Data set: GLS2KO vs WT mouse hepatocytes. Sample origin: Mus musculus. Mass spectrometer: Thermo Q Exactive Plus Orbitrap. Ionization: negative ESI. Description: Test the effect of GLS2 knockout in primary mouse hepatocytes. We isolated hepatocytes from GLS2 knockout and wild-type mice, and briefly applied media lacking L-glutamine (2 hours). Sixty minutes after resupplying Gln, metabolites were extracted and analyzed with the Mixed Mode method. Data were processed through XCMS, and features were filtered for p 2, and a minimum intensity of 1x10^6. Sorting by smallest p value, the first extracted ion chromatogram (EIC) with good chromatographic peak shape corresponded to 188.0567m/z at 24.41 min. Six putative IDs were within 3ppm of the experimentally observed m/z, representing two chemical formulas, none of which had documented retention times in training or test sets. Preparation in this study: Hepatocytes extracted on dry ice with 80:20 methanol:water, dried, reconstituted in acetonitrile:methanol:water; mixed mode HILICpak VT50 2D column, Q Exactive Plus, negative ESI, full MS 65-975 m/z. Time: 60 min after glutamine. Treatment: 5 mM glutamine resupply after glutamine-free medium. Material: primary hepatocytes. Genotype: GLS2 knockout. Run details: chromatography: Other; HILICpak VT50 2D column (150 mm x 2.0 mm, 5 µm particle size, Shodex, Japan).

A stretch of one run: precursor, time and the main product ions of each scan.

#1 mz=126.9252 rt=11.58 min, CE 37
(126.905,100%)

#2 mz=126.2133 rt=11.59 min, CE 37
(61.070,78%);(77.053,100%);(98.036,81%)

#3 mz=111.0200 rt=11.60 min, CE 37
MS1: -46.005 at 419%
(56.595,58%);(64.019,81%);(64.753,69%);(82.837,60%);(96.232,67%);(111.020,100%)

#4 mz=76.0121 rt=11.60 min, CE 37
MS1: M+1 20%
(61.878,15%);(74.094,12%);(76.012,100%)

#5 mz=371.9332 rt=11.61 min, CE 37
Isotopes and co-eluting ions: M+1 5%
(126.905,100%)

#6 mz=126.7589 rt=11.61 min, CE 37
(126.905,100%)

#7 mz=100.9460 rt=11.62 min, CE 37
(57.034,1%);(84.951,4%);(100.946,100%)

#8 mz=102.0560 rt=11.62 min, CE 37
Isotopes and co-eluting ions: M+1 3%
(59.318,15%);(63.129,15%);(71.985,33%);(82.764,16%);(89.106,16%);(102.056,100%)

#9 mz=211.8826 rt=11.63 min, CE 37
(126.905,100%);(211.882,4%)

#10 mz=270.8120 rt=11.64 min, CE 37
(126.905,100%)

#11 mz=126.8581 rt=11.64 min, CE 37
(126.905,100%);(127.049,1%)

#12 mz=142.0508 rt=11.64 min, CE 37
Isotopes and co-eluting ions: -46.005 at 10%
(71.009,80%);(81.116,86%);(114.055,100%)
